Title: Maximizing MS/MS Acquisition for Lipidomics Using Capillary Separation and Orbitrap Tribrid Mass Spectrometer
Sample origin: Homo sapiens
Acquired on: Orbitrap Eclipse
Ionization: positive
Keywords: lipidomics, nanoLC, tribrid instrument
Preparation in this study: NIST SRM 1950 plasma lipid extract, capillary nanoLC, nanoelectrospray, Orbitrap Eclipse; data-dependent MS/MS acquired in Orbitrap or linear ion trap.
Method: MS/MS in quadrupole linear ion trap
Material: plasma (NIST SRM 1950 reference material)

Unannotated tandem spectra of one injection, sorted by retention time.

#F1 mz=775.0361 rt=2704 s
315.3430 : 100; 314.3520 : 54; 509.9370 : 34; 715.0580 : 25; 425.8420 : 18; 541.8831 : 17; 467.8280 : 15; 577.9891 : 14; 605.0520 : 14; 513.7361 : 11; 356.0240 : 9; 440.7550 : 9; 508.9620 : 8; 483.0750 : 6; 483.8810 : 6; 383.7040 : 6; 480.8200 : 6; 424.9090 : 5; 314.9580 : 5; 495.0360 : 5; 397.8451 : 5; 525.7740 : 4; 482.7550 : 4; 514.0550 : 4; 525.0641 : 4; 384.1580 : 4; 550.9210 : 4

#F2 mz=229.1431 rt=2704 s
100.0930 : 100; 69.0001 : 23; 88.0371 : 15; 114.1340 : 14; 54.9860 : 12; 115.1441 : 11; 95.1130 : 11; 108.0741 : 9; 151.0060 : 9; 83.0900 : 9; 56.9650 : 8; 109.0700 : 6; 104.9150 : 5; 72.9650 : 5; 142.1090 : 4

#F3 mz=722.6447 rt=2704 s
74.0830 : 100; 598.5320 : 31; 722.6450 : 18; 183.9780 : 17; 146.8461 : 14; 88.1170 : 11; 102.0681 : 8; 184.9791 : 7; 576.4230 : 6; 431.2720 : 4

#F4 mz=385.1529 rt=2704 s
226.9960 : 100; 225.0540 : 60; 240.9910 : 43; 358.7880 : 35; 148.9840 : 34; 221.1200 : 30; 226.1030 : 25; 73.0670 : 24; 74.0560 : 21; 222.9230 : 19; 167.0200 : 18; 298.9991 : 16; 358.4150 : 16; 223.2561 : 16; 301.1390 : 15; 91.0080 : 14; 356.9390 : 13; 359.1530 : 12; 239.0060 : 12; 99.0501 : 11; 282.9760 : 10; 168.0550 : 9; 243.0541 : 9; 298.1890 : 9; 312.9770 : 8; 299.9781 : 8; 222.1240 : 8; 229.0270 : 8

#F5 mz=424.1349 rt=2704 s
353.7300 : 100; 98.9820 : 98; 381.7411 : 29; 89.0290 : 23; 352.1120 : 10; 239.1551 : 10; 356.0230 : 9; 88.0860 : 8; 351.7970 : 8; 142.9910 : 8; 101.0200 : 8; 406.4441 : 7; 142.0040 : 6; 283.0680 : 5; 133.0100 : 5; 357.8371 : 5; 380.3160 : 5; 134.9490 : 5; 285.6830 : 4; 284.8290 : 4; 71.0530 : 4

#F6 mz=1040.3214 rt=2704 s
553.0020 : 100; 384.7800 : 69; 510.8410 : 53; 426.8420 : 52; 356.7840 : 39; 468.7990 : 38; 441.6980 : 29; 525.9050 : 26; 698.9720 : 16; 483.8210 : 16; 467.9151 : 15; 585.1940 : 12; 425.8270 : 11; 383.7621 : 11; 399.9710 : 11; 400.8550 : 10; 584.8600 : 9; 551.9341 : 9; 557.9210 : 7; 521.0071 : 7; 443.0821 : 7; 81.0021 : 7; 511.5210 : 6; 524.7380 : 6; 424.8410 : 6; 509.8551 : 6; 356.0350 : 5; 385.3510 : 5

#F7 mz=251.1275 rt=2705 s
58.9841 : 100; 149.0100 : 24; 98.9620 : 18; 233.1190 : 12; 56.9570 : 11; 120.0390 : 9; 94.9930 : 9; 152.9890 : 6; 195.0141 : 5; 175.0240 : 5; 191.1181 : 5; 208.9990 : 4; 163.0320 : 4

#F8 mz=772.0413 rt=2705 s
221.0770 : 100; 224.9821 : 87; 299.0691 : 59; 239.0470 : 50; 148.9850 : 41; 294.9410 : 30; 166.9790 : 29; 368.9330 : 20; 281.2391 : 13; 507.0970 : 12; 184.0580 : 12; 490.0110 : 12; 72.9500 : 11; 226.9850 : 11; 312.9930 : 11; 369.3040 : 10; 329.1561 : 10; 602.0461 : 10; 114.0690 : 9; 428.9130 : 8; 670.2040 : 8; 84.9671 : 8; 712.1520 : 7; 532.5831 : 7; 385.1230 : 7; 491.8470 : 7; 506.7290 : 7; 728.6390 : 7

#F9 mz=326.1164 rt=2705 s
241.9750 : 100; 58.9271 : 64; 56.9810 : 28; 88.0700 : 24; 121.0370 : 23; 183.0181 : 18; 71.0520 : 16; 84.9840 : 14; 308.2981 : 11; 266.1590 : 9; 89.0550 : 9; 284.0630 : 9; 61.9390 : 8; 291.0370 : 7; 116.9510 : 7; 141.8781 : 6; 164.8711 : 5; 115.0691 : 5; 309.1070 : 5; 205.9090 : 4; 236.0140 : 4; 227.8720 : 4; 177.9041 : 4

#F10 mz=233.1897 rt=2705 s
56.9701 : 100; 176.9601 : 96; 215.1250 : 61; 95.0400 : 50; 135.1370 : 48; 58.9580 : 45; 105.0550 : 43; 158.9130 : 42; 80.9700 : 42; 178.1350 : 41; 120.9960 : 38; 191.1420 : 36; 145.0040 : 36; 173.0020 : 31; 73.9540 : 29; 187.1600 : 29; 130.9741 : 29; 93.0560 : 28; 107.0281 : 27; 174.9580 : 27; 217.0331 : 24; 96.9471 : 24; 148.9970 : 22; 205.0911 : 21; 83.0290 : 19; 86.8660 : 16; 157.0380 : 14; 162.9490 : 12

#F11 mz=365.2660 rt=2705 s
89.1210 : 100; 69.0340 : 59; 82.9730 : 57; 148.9601 : 55; 111.0310 : 49; 101.0050 : 46; 273.3021 : 41; 94.9970 : 40; 120.9711 : 40; 158.9141 : 39; 213.1331 : 37; 66.9410 : 37; 105.0450 : 34; 153.0731 : 32; 196.9471 : 32; 304.9280 : 32; 80.9551 : 31; 346.9760 : 30; 85.0351 : 30; 123.0230 : 30; 220.1960 : 29; 96.9180 : 27; 137.1060 : 26; 318.9711 : 26; 263.0430 : 25; 298.2020 : 25; 149.9901 : 24; 58.9601 : 23

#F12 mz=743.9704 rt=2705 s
538.8530 : 100; 511.8370 : 82; 620.8710 : 73; 454.7271 : 46; 427.6770 : 44; 496.7870 : 37; 578.7870 : 30; 412.9870 : 26; 469.7580 : 24; 399.6711 : 17; 355.2720 : 17; 384.8701 : 16; 428.0960 : 15; 455.1170 : 14; 526.0140 : 14; 470.1410 : 14; 468.7461 : 13; 514.8521 : 13; 497.1600 : 12; 400.6740 : 12; 707.5940 : 11; 483.8161 : 10; 426.8651 : 10; 525.4951 : 9; 469.4500 : 9; 543.8210 : 8; 401.0340 : 8; 561.8030 : 7

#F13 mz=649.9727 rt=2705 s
465.8820 : 100; 549.9260 : 64; 507.9110 : 61; 381.7840 : 60; 483.8090 : 48; 357.7260 : 42; 522.7900 : 40; 523.1351 : 34; 424.0160 : 33; 441.8110 : 31; 481.1210 : 30; 582.0350 : 27; 399.6960 : 24; 480.7010 : 20; 353.7980 : 19; 81.0480 : 19; 356.8391 : 19; 551.1780 : 18; 397.7851 : 17; 184.0850 : 17; 550.3880 : 17; 482.7881 : 17; 465.2440 : 17; 498.9370 : 16; 397.0290 : 16; 264.1291 : 16; 416.0831 : 15; 223.1050 : 15

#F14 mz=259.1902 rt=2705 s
259.1920 : 100; 147.0251 : 32; 123.0671 : 28; 99.0000 : 26; 95.1050 : 22; 56.9010 : 22; 217.0101 : 21; 174.9110 : 19; 121.0100 : 18; 101.0870 : 16; 110.9970 : 15; 54.9381 : 14; 80.9920 : 13; 109.0900 : 13; 71.0781 : 11; 128.9590 : 11; 132.9460 : 11; 189.1300 : 10; 83.0651 : 10; 125.1321 : 8; 137.0530 : 8; 96.9630 : 8; 119.0591 : 8; 226.2250 : 6; 160.9560 : 6; 231.1000 : 6; 69.0170 : 6; 162.8471 : 6

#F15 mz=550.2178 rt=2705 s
384.7410 : 100; 426.8160 : 60; 468.9001 : 40; 356.7321 : 35; 510.8680 : 17; 241.0910 : 7; 222.0740 : 6; 227.0340 : 6; 225.0520 : 5; 239.1410 : 5; 167.0000 : 4

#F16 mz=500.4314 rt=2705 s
73.9780 : 100; 203.0170 : 12; 102.0781 : 10; 58.9710 : 7

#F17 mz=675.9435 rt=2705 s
552.0090 : 100; 369.3560 : 100; 467.9700 : 67; 425.8700 : 65; 383.7690 : 58; 509.9290 : 56; 525.1130 : 26; 524.7490 : 21; 482.7151 : 20; 440.9400 : 15; 399.6601 : 14; 398.8840 : 14; 398.4800 : 14; 355.9880 : 13; 441.8541 : 12; 584.0471 : 12; 161.1330 : 11; 397.8411 : 10; 466.8340 : 9; 147.0810 : 9; 384.7560 : 9; 481.8950 : 8; 385.7470 : 8; 439.9170 : 8; 175.1190 : 7; 382.8130 : 7; 287.2041 : 6; 135.0650 : 6

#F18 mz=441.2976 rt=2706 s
98.9921 : 100; 352.0891 : 33; 159.0590 : 6; 102.0910 : 5; 265.2681 : 5; 97.1021 : 4; 381.2480 : 4

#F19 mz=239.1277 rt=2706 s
220.9920 : 100; 91.0501 : 66; 72.9350 : 43; 44.9360 : 42; 105.0310 : 40; 88.9970 : 35; 95.0890 : 30; 123.0571 : 23; 69.0300 : 19; 119.0640 : 17; 133.0490 : 16; 71.0540 : 15; 59.0630 : 15; 178.9870 : 15; 197.0370 : 14; 137.1310 : 13; 161.1990 : 12; 97.0541 : 12; 81.0220 : 12; 175.1260 : 11; 151.0490 : 10; 66.9920 : 9; 211.1851 : 9; 93.1180 : 8; 167.0670 : 8; 83.0180 : 8; 163.0310 : 8; 183.0280 : 7

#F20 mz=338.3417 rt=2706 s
56.9670 : 100; 249.1780 : 76; 182.0480 : 56; 165.0781 : 55; 69.0890 : 49; 227.2300 : 47; 192.9951 : 46; 210.2580 : 45; 97.0500 : 43; 102.0280 : 42; 71.0620 : 42; 213.1581 : 38; 58.9371 : 35; 283.2360 : 33; 137.0700 : 32; 277.3490 : 29; 221.0641 : 27; 209.1650 : 25; 277.0060 : 25; 267.1960 : 24; 128.0130 : 24; 149.1160 : 22; 88.0940 : 21; 81.0530 : 20; 151.0311 : 20; 98.0490 : 20; 147.1351 : 20; 135.1050 : 19

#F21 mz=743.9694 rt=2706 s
539.9030 : 100; 512.7610 : 94; 184.0730 : 69; 621.8021 : 63; 497.7910 : 52; 470.5500 : 51; 470.9850 : 38; 413.7381 : 36; 469.7320 : 31; 412.7870 : 29; 428.7401 : 26; 385.9080 : 21; 511.8661 : 18; 384.7500 : 17; 484.9321 : 17; 578.8020 : 16; 579.8040 : 15; 527.2140 : 15; 456.0140 : 15; 642.9391 : 14; 622.5571 : 14; 620.7070 : 14; 538.7460 : 13; 454.7690 : 12; 545.8221 : 11; 540.5120 : 10; 622.2141 : 10; 442.7060 : 10

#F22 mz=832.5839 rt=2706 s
184.0430 : 100; 649.5081 : 85; 773.5490 : 36; 355.0110 : 16; 147.0530 : 15; 299.1580 : 11; 359.0470 : 10; 86.0430 : 9; 627.6080 : 9; 649.9771 : 6; 526.3150 : 6; 355.3260 : 6; 72.9990 : 5; 760.2050 : 4; 376.0030 : 4

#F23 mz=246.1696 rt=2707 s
115.0800 : 100; 68.9811 : 30; 161.9931 : 19; 83.0380 : 13; 96.9870 : 13; 54.9791 : 12; 72.9730 : 11; 109.1470 : 10; 164.0280 : 8; 203.9730 : 6; 95.0001 : 6; 101.0220 : 6; 129.0551 : 5; 134.0700 : 5; 185.9311 : 5; 98.8520 : 5; 123.0510 : 5; 132.0710 : 5; 104.9941 : 4; 84.9741 : 4; 201.0720 : 4

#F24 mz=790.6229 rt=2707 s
184.0750 : 100; 184.9861 : 23; 186.0780 : 11; 141.9970 : 6; 731.6110 : 4; 649.3810 : 4

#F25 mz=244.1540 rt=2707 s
83.1141 : 100; 54.9461 : 76; 72.8931 : 17; 159.9070 : 11; 215.9920 : 11; 57.0370 : 6; 226.1810 : 5; 187.9361 : 5; 111.9700 : 5

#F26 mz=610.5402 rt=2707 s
355.1020 : 100; 575.5670 : 22; 285.0881 : 17; 311.3361 : 16; 73.0231 : 14; 221.0301 : 12; 299.0260 : 12; 239.1281 : 11; 337.3581 : 10; 90.9490 : 9; 418.9641 : 9; 166.9670 : 7; 441.8741 : 7; 368.4321 : 6; 426.7550 : 5; 88.0850 : 5; 483.9070 : 5; 510.7591 : 5; 489.1511 : 4; 149.0840 : 4; 557.4940 : 4; 224.8090 : 4; 468.7251 : 4

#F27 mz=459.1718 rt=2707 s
159.0101 : 100; 299.8700 : 84; 225.0110 : 82; 383.4010 : 81; 149.0381 : 79; 239.0110 : 70; 299.0010 : 69; 167.0321 : 60; 239.9450 : 60; 226.0580 : 54; 221.0080 : 54; 72.9430 : 41; 222.0001 : 35; 118.9920 : 30; 300.2691 : 24; 150.0550 : 23; 226.8890 : 21; 296.0930 : 19; 168.0741 : 17; 102.0881 : 16; 73.9870 : 14; 281.0100 : 13; 184.1620 : 13; 227.9910 : 13; 91.0900 : 12; 442.0990 : 12; 133.1680 : 12; 370.0220 : 11

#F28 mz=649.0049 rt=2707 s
440.8990 : 100; 548.9150 : 99; 398.8711 : 79; 506.8210 : 75; 465.0090 : 75; 482.9401 : 62; 455.8840 : 50; 507.3291 : 45; 453.0370 : 40; 356.9680 : 39; 589.0950 : 35; 524.7490 : 32; 485.0031 : 30; 549.2801 : 29; 496.9510 : 28; 497.7930 : 26; 398.4810 : 26; 370.9840 : 24; 525.2680 : 23; 521.8750 : 23; 580.6970 : 23; 567.2450 : 22; 352.9541 : 22; 413.7150 : 21; 380.2161 : 21; 396.8790 : 20; 455.4641 : 20; 563.7060 : 20

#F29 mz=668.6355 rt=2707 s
370.3160 : 100; 369.3680 : 68; 161.0290 : 22; 175.1290 : 13; 147.0870 : 11; 123.0490 : 9; 95.0200 : 9; 372.3381 : 8; 121.0630 : 7; 203.0811 : 7; 215.1540 : 7; 162.0430 : 6; 371.3530 : 6; 176.1211 : 6; 259.1461 : 6; 150.1760 : 5; 257.0900 : 5; 287.1080 : 5; 83.0471 : 5; 233.1150 : 4; 203.9181 : 4; 247.1020 : 4

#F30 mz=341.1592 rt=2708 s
99.0650 : 100; 73.0400 : 48; 91.0810 : 37; 54.9171 : 18; 325.0210 : 13; 56.9931 : 8; 81.0920 : 7; 95.0810 : 4; 269.0800 : 4; 85.1040 : 4
